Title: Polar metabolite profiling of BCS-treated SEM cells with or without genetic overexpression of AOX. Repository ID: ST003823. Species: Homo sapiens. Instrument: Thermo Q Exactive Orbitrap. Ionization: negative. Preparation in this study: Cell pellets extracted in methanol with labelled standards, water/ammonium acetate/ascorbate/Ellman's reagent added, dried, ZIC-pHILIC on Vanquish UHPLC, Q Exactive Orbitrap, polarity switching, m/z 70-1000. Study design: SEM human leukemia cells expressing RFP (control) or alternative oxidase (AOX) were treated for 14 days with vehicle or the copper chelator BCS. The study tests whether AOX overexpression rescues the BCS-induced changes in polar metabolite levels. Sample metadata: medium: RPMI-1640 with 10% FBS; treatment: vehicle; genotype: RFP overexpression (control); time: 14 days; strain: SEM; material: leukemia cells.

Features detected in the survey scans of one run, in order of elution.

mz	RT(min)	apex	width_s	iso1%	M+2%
92.022	12.36	1.3e5	327	-	-
617.947	12.36	1.1e5	6	-	-
538.920	12.36	7.0e4	5	-	-
402.011	12.38	8.1e4	9	-	-
153.990	12.38	6.5e5	9	-	-
154.003	12.38	5.5e5	18	-	-
200.994	12.38	3.2e5	12	-	-
154.047	12.38	2.8e5	18	-	-
247.009	12.38	2.7e5	8	-	-
409.043	12.38	1.3e5	11	-	-
396.001	12.38	1.2e5	20	-	-
253.944	12.38	1.1e5	5	-	-
251.971	12.38	9.0e4	5	-	-
464.991	12.38	8.7e4	5	-	-
362.993	12.38	8.2e4	5	-	-
279.233	12.40	8.7e4	6	-	-
481.977	12.41	9.1e5	15	-	-
226.018	12.41	8.4e5	20	11	-
212.002	12.41	8.0e5	26	-	-
98.490	12.41	2.5e5	12	-	-
503.946	12.41	2.4e5	11	-	-
154.994	12.41	2.4e5	18	-	-
197.955	12.41	2.1e5	6	-	-
142.999	12.41	1.5e5	71	-	-
169.087	12.41	1.5e5	74	-	-
251.961	12.41	1.1e5	6	-	-
127.076	12.41	1.1e5	11	-	-
263.475	12.41	9.1e4	5	-	-
640.943	12.41	6.4e4	5	-	-
333.019	12.41	6.3e4	5	-	-
219.968	12.43	5.9e5	24	-	-
251.470	12.43	3.0e5	6	-	-
171.066	12.43	2.5e5	185	-	-
381.048	12.43	2.0e5	10	-	-
198.019	12.43	1.7e5	5	-	-
269.248	12.43	1.1e5	6	-	-
157.051	12.43	1.0e5	324	-	-
220.147	12.43	1.0e5	9	-	-
434.935	12.43	9.8e4	14	10	-
337.041	12.43	9.2e4	5	-	-
169.016	12.43	8.8e4	6	-	-
268.992	12.43	7.9e4	5	-	-
252.469	12.43	6.7e4	5	-	-
153.991	12.46	4.2e5	9	-	-
371.066	12.46	1.6e5	253	-	-
183.103	12.46	1.2e5	318	-	-
235.942	12.46	1.0e5	8	-	-
359.025	12.46	8.1e4	12	-	-
230.986	12.46	6.3e4	5	-	-
286.068	12.48	8.7e4	9	-	-
304.079	12.49	4.2e5	10	8	-
349.041	12.49	1.6e5	8	-	-
113.024	12.49	1.6e5	149	-	-
150.002	12.49	1.6e5	333	-	-
146.025	12.49	1.1e5	323	-	-
133.014	12.49	7.9e4	36	-	-
409.074	12.49	6.4e4	5	-	-
354.960	12.49	6.0e4	11	-	-
305.052	12.49	6.0e4	5	-	-
357.027	12.49	5.6e4	6	-	-
112.012	12.49	5.4e4	12	-	-
89.024	12.51	8.3e5	366	-	-
85.029	12.51	4.3e5	17	-	-
153.991	12.51	2.3e5	9	-	-
286.919	12.51	2.0e5	18	-	-
73.029	12.51	1.9e5	39	-	-
351.057	12.51	1.6e5	11	-	-
182.009	12.51	1.6e5	66	-	-
213.186	12.51	1.2e5	318	-	-
98.025	12.51	1.1e5	324	-	-
163.062	12.51	1.1e5	320	-	-
116.035	12.51	9.1e4	321	-	-
141.092	12.51	8.4e4	314	-	-
143.035	12.51	8.2e4	206	-	-
263.475	12.51	6.3e4	5	-	-
225.150	12.51	5.5e4	6	-	-
393.986	12.51	5.5e4	8	-	-
121.029	12.54	9.1e5	40	-	-
154.004	12.54	2.0e5	9	-	-
83.014	12.54	1.8e5	76	-	-
259.961	12.54	9.7e4	11	-	-
88.988	12.54	9.1e4	35	-	-
155.108	12.54	8.5e4	315	-	-
276.983	12.54	8.0e4	8	-	-
307.213	12.54	7.2e4	5	-	-
319.031	12.56	2.7e5	12	16	-
139.023	12.56	1.1e5	145	-	-
173.082	12.56	9.7e4	317	-	-
152.035	12.56	8.2e4	320	-	-
161.036	12.56	7.0e4	88	-	-
112.999	12.56	6.7e4	318	-	-
127.040	12.56	6.6e4	314	-	-
145.087	12.56	6.1e4	17	-	-
71.014	12.59	1.7e5	323	-	-
159.066	12.59	1.1e5	318	-	-
339.057	12.59	1.1e5	11	-	-
98.967	12.59	1.1e5	327	-	-
461.057	12.59	9.9e4	13	22	-
96.009	12.59	7.7e4	77	-	-
187.061	12.59	7.1e4	237	-	-
159.103	12.59	6.9e4	314	-	-
122.033	12.59	6.4e4	311	-	-
135.971	12.59	5.7e4	99	-	-
166.015	12.61	9.3e4	178	-	-
131.071	12.61	7.7e4	320	-	-
185.112	12.64	1.3e5	320	-	-
175.032	12.64	7.3e4	11	-	-
96.960	12.64	6.0e4	60	-	-
516.965	12.64	5.9e4	19	35	-
103.004	12.64	5.4e4	76	-	-
237.124	12.66	1.3e5	309	-	-
367.052	12.66	1.3e5	22	14	-
565.098	12.66	8.1e4	28	-	-
422.088	12.66	7.6e4	9	-	-
175.017	12.66	6.7e4	8	-	-
167.037	12.66	5.7e4	6	-	-
112.988	12.69	2.9e5	25	-	-
163.025	12.69	6.7e4	15	-	-
115.076	12.72	6.9e5	12	-	-
503.981	12.74	5.6e4	20	-	-
116.983	12.79	9.8e5	19	-	-
169.016	12.79	6.4e4	258	-	-
198.004	12.82	7.7e5	56	9	-
121.029	12.82	7.0e5	9	-	-
125.024	12.82	3.1e5	22	-	-
97.029	12.82	8.6e4	29	-	-
392.047	12.84	2.5e5	20	19	-
337.041	12.84	1.0e5	12	-	-
172.025	12.84	5.1e5	20	7	-
175.017	12.84	5.7e4	8	-	-
149.010	12.87	8.0e4	318	-	-
312.036	12.89	7.2e5	15	12	-
356.026	12.90	8.3e4	15	16	-
421.872	12.95	8.4e4	25	-	-
159.894	12.97	2.2e5	33	-	-
499.849	12.97	8.1e4	19	-	-
199.134	12.97	7.7e4	315	-	-
496.849	12.97	5.5e4	14	-	-
521.983	13.00	6.8e5	17	13	4
543.952	13.00	3.7e5	18	30	-
160.893	13.00	2.3e5	31	-	-
156.895	13.00	2.1e5	31	-	-
161.894	13.00	1.4e5	31	-	-
199.098	13.00	8.9e4	314	-	-
414.888	13.00	6.4e4	17	-	-
579.028	13.02	1.5e5	11	19	-
240.871	13.03	8.9e5	31	-	-
238.870	13.03	6.4e5	30	-	-
237.871	13.03	6.2e5	27	-	-
234.872	13.03	5.7e5	26	-	-
349.042	13.03	5.5e5	15	13	-
162.893	13.03	3.6e5	31	-	-
239.871	13.03	3.6e5	26	-	-
164.896	13.03	1.3e5	33	-	-
158.893	13.03	1.2e5	34	-	-
419.871	13.03	7.5e4	19	-	-
418.873	13.03	5.9e4	17	-	-
565.936	13.03	5.6e4	17	35	-
236.870	13.05	3.4e5	31	-	-
242.873	13.05	3.5e5	29	-	-
271.473	13.05	1.0e5	19	27	-
545.950	13.05	5.7e4	17	49	-
229.959	13.07	2.0e5	22	-	-
442.017	13.07	5.7e4	25	-	-
112.988	13.08	2.5e5	5	-	-
315.849	13.10	7.1e4	32	-	-
189.004	13.10	1.2e6	12	6	-
318.848	13.10	1.1e5	28	-	-
111.020	13.10	7.0e4	320	-	-
155.071	13.10	6.8e4	317	-	-
316.848	13.12	8.3e4	26	-	-
121.029	13.13	7.7e5	37	-	-
80.965	13.13	4.2e5	9	-	-
347.026	13.13	3.6e5	16	13	-
208.976	13.13	7.9e4	11	-	-
133.087	13.13	7.1e4	318	-	-
175.017	13.13	5.8e4	8	-	-
111.045	13.13	5.7e4	150	-	-
159.030	13.13	5.5e4	37	-	-
112.988	13.15	2.8e5	5	-	-
113.061	13.15	7.5e4	318	-	-
175.032	13.26	6.3e4	23	-	-
116.080	13.26	5.5e4	312	-	-
215.997	13.31	9.4e4	19	-	-
337.041	13.33	6.3e4	11	-	-
129.019	13.36	7.6e5	37	-	-
136.965	13.36	8.4e4	17	-	-
112.988	13.39	2.4e5	11	-	-
127.004	13.44	4.7e5	43	6	-
232.925	13.47	5.9e4	34	-	-
198.954	13.52	7.7e4	270	-	-
231.948	13.54	1.3e5	16	-	-
112.988	13.57	1.9e5	6	-	-
153.112	13.59	1.3e5	19	-	-
345.058	13.62	1.6e5	11	16	-
129.019	13.65	7.7e5	177	-	-
121.029	13.65	7.2e5	12	-	-
110.025	13.65	3.7e5	169	-	-
445.941	13.67	1.5e5	10	-	-
444.943	13.67	1.4e5	9	-	-
663.116	13.67	2.5e5	9	27	8
447.942	13.67	2.3e5	9	12	-
685.100	13.67	1.1e5	9	-	-
146.046	13.67	7.9e4	15	-	-
342.045	13.69	7.9e5	12	-	-
240.051	13.69	7.8e5	9	12	-
502.013	13.69	1.2e5	9	21	9
441.943	13.69	1.2e5	10	-	-
358.018	13.69	9.7e4	11	-	-
284.041	13.69	6.5e4	9	-	-
216.051	13.70	2.3e5	11	-	-
159.528	13.70	2.0e5	11	-	-
364.027	13.70	1.9e5	12	11	-
424.036	13.70	1.8e5	9	15	-
172.062	13.70	7.4e4	9	-	-
443.941	13.70	7.2e4	10	-	-
343.048	13.72	1.0e5	12	-	-
449.944	13.72	9.1e4	9	18	-
446.943	13.72	8.7e4	11	-	-
386.009	13.72	5.9e4	15	-	-
358.009	13.72	5.7e4	11	-	-
289.020	13.74	8.9e4	11	-	-
356.976	13.75	7.4e4	17	-	-
112.988	13.83	2.0e5	5	-	-
93.019	13.96	7.6e4	202	-	-
174.108	14.06	1.4e5	20	-	-
131.083	14.08	4.4e5	11	-	-
195.086	14.08	2.6e5	22	-	-
112.988	14.08	2.2e5	11	-	-
347.026	14.08	1.9e5	17	13	-
369.198	14.08	1.1e5	14	13	-
232.925	14.08	1.0e5	67	-	-
235.079	14.08	7.1e4	23	-	-
229.976	14.10	8.5e4	83	-	-
154.947	14.11	1.7e5	226	-	-
178.060	14.11	8.8e4	23	-	-
182.109	14.11	5.8e4	18	-	-
379.207	14.13	1.0e5	13	-	-
80.965	14.13	3.8e5	12	-	-
138.093	14.13	1.9e5	18	-	-
205.095	14.19	1.3e5	22	-	-
194.906	14.37	5.7e5	39	-	-
80.965	14.37	4.0e5	20	-	-
105.019	14.37	3.8e5	305	-	-
112.988	14.37	2.4e5	20	-	-
442.932	14.37	6.2e4	14	-	-
116.928	14.42	3.9e5	37	-	-
272.883	14.42	1.7e5	27	-	-
195.906	14.44	7.8e4	37	-	-
279.233	14.44	7.4e4	3	-	-
254.982	14.52	4.1e5	14	7	-
80.965	14.57	3.9e5	9	-	-
258.921	14.57	1.1e5	248	-	-
112.937	14.60	5.5e4	20	-	-
115.076	14.63	7.8e5	324	-	-
93.001	14.63	9.9e4	321	-	-
519.049	14.63	5.7e4	13	22	-
117.019	14.70	5.0e5	37	-	-
80.965	14.78	3.7e5	9	-	-
112.988	14.81	2.0e5	6	-	-
80.965	14.88	3.7e5	8	-	-
281.248	14.99	3.9e5	3	21	-
80.965	14.99	3.8e5	6	-	-
279.233	14.99	1.9e5	3	-	-
166.054	15.01	1.9e5	404	-	-
137.941	15.01	5.5e4	199	-	-
254.982	15.04	1.2e5	11	-	-
238.892	15.17	1.2e5	14	-	-
412.955	15.25	6.4e5	17	17	-
168.984	15.25	6.7e4	20	-	-
378.988	15.27	8.7e4	14	-	-
167.976	15.27	5.7e4	16	-	-
117.019	15.30	4.7e5	5	-	-
432.942	15.32	8.1e4	17	21	-
80.965	15.32	3.9e5	11	-	-
213.982	15.32	2.8e5	23	7	-
118.041	15.32	9.4e4	315	-	-
426.955	15.32	6.2e4	3	-	-
135.945	15.40	1.3e5	281	-	-
444.947	15.45	1.1e5	20	-	-
245.953	15.45	5.5e4	17	-	-
117.019	15.48	5.3e5	20	-	-
112.988	15.53	2.0e5	20	-	-
335.008	15.53	5.8e4	19	-	-
141.002	15.61	9.6e4	17	-	-
80.965	15.64	3.8e5	39	-	-
214.000	15.64	9.1e4	219	-	-
351.003	15.71	7.4e4	14	-	-
271.987	15.77	9.1e4	12	-	-
117.019	15.84	5.1e5	25	-	-
406.903	15.84	1.1e5	144	-	-
363.977	16.05	1.1e5	17	-	-
93.019	16.05	6.1e4	17	-	-
172.958	16.18	5.0e5	227	-	-
121.029	16.21	7.5e5	285	-	-
80.965	16.21	3.9e5	14	-	-
112.988	16.21	1.8e5	25	-	-
93.019	16.28	6.9e4	69	-	-
328.925	16.31	1.6e5	169	20	-
80.965	16.34	3.6e5	6	-	-
80.965	16.44	3.8e5	16	-	-
112.988	16.44	1.6e5	11	-	-
173.958	16.52	5.6e4	224	-	-
135.030	16.67	6.5e5	142	-	-
117.019	16.67	5.3e5	62	-	-
112.988	16.67	1.7e5	11	-	-
250.948	16.73	1.2e5	141	-	-
156.943	16.73	8.0e4	210	-	-
314.886	16.91	7.5e4	104	-	-
99.009	16.93	4.0e5	75	-	-
112.988	16.93	2.8e5	16	-	-
80.965	16.96	3.8e5	25	-	-
281.249	17.01	1.9e5	7	12	-
279.233	17.01	8.1e4	3	-	-
112.988	17.04	1.3e5	6	-	-
129.019	17.22	5.0e5	33	-	-
80.965	17.22	3.8e5	19	-	-
335.017	17.22	1.1e5	108	21	12
180.958	17.25	5.8e4	196	-	-
172.970	17.30	8.8e4	139	-	-
154.960	17.32	6.6e4	125	-	-
246.930	17.35	5.5e4	60	-	-
93.019	17.38	6.1e4	12	-	-
80.965	17.43	4.1e5	43	-	-
254.919	17.43	7.1e4	83	-	-
394.965	17.45	9.3e5	29	15	-
396.961	17.50	7.3e4	31	-	-
94.993	17.51	2.2e5	115	-	-
204.913	17.51	6.8e4	73	-	-
244.906	17.56	8.3e4	31	-	-
310.877	17.56	6.6e4	28	-	-
109.041	17.61	6.2e4	317	-	-
169.098	17.61	5.4e4	232	-	-
117.019	17.64	5.0e5	163	-	-
127.003	17.64	1.1e5	8	-	-
93.019	17.64	6.4e4	17	-	-
129.019	17.69	4.8e5	25	-	-
113.036	17.69	6.0e4	317	-	-
166.040	17.71	1.0e5	327	-	-
155.000	17.71	9.5e4	51	-	-
117.056	17.71	6.3e4	315	-	-
266.929	17.73	1.1e5	18	-	-
260.952	17.74	1.0e5	3	-	-
438.929	17.74	8.7e4	9	-	-
227.966	17.74	7.3e4	5	-	-
262.907	17.74	6.0e4	9	-	-
140.934	17.76	1.9e5	19	-	-
124.001	17.76	1.9e5	12	-	-
144.111	17.76	8.8e4	319	-	-
294.920	17.79	1.8e5	6	-	-
313.917	17.79	7.3e4	4	-	-
282.940	17.79	5.9e4	4	-	-
246.898	17.81	6.0e5	26	-	-
286.890	17.81	6.3e5	23	-	-
392.855	17.81	4.2e5	23	-	-
182.923	17.81	2.1e5	22	-	-
226.018	17.81	1.5e5	3	-	-
600.817	17.81	1.2e5	10	-	-
460.824	17.81	1.2e5	16	-	-
218.968	17.81	8.3e4	7	-	-
190.955	17.84	9.8e5	32	-	-
363.886	17.84	1.7e5	19	-	-
103.413	17.84	1.6e5	7	-	-
699.776	17.84	1.6e5	3	-	-
220.919	17.84	1.3e5	14	-	-
92.022	17.84	1.1e5	6	-	-
114.020	17.84	1.1e5	324	-	-
564.792	17.84	1.0e5	10	-	-
348.911	17.84	1.0e5	12	-	-
82.087	17.84	9.6e4	7	-	-
392.938	17.84	9.5e4	7	-	-
335.398	17.84	7.5e4	7	-	-
374.888	17.84	7.1e4	23	-	-
256.927	17.86	1.1e6	32	-	-
99.009	17.86	3.4e5	60	-	-
244.963	17.86	3.1e5	9	-	-
182.989	17.86	2.7e5	35	-	-
248.895	17.86	2.3e5	22	-	-
567.831	17.86	2.3e5	19	-	-
458.827	17.86	2.2e5	15	-	-
288.887	17.86	1.9e5	23	-	-
454.351	17.86	1.8e5	18	-	-
228.916	17.86	1.6e5	6	-	-
527.829	17.86	1.4e5	9	-	-
85.752	17.86	1.0e5	10	-	-
590.814	17.86	1.0e5	12	-	-
101.989	17.86	9.9e4	10	-	-
87.973	17.86	9.8e4	6	-	-
294.771	17.86	9.1e4	10	-	-
444.894	17.86	8.8e4	6	-	-
93.860	17.86	7.1e4	9	-	-
674.301	17.86	6.1e4	6	-	-
284.958	17.88	1.2e5	29	-	-
375.870	17.88	6.3e4	5	-	-
352.862	17.88	5.4e5	20	-	-
654.792	17.88	2.1e5	15	-	-
979.346	17.88	1.8e5	12	-	-
138.999	17.88	1.7e5	19	-	-
70.312	17.88	1.5e5	12	-	-
684.112	17.88	1.3e5	4	-	-
